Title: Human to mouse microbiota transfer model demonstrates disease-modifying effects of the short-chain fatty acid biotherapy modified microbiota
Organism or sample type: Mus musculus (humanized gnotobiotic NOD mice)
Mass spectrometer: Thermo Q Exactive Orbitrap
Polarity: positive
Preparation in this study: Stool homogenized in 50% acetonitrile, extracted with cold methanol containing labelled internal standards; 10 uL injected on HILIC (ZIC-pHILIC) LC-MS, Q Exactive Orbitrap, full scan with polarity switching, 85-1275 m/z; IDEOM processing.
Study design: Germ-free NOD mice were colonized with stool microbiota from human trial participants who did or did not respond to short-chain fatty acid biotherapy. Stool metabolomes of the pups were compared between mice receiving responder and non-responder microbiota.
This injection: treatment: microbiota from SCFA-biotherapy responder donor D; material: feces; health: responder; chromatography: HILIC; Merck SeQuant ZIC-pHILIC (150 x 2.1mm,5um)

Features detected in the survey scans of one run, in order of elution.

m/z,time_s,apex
339.107,469,2.0e6
659.202,469,1.2e6
174.077,469,9.8e5
316.188,470,5.0e6
184.098,470,2.0e6
252.087,470,1.5e6
365.192,470,1.0e6
235.119,471,2.9e6
628.188,471,2.6e6
320.125,471,1.7e6
231.106,471,1.1e6
136.062,472,5.0e6
230.159,472,3.9e6
170.093,472,3.5e6
166.087,472,2.3e6
266.103,472,2.2e6
206.093,472,1.8e6
234.088,472,1.6e6
244.264,472,1.4e6
194.118,472,9.6e5
288.145,473,1.6e6
239.103,473,1.5e6
236.103,473,4.7e6
357.214,473,2.8e6
300.144,473,1.1e6
263.114,473,9.6e5
279.135,474,4.3e6
351.167,474,4.3e6
210.088,474,2.0e6
233.103,474,1.8e6
353.180,474,9.9e5
325.139,475,2.5e6
621.250,475,2.0e6
272.064,475,1.4e6
124.029,475,1.4e6
209.104,475,1.4e6
360.166,475,9.9e5
556.156,476,3.3e6
312.155,476,1.9e6
394.197,476,1.8e6
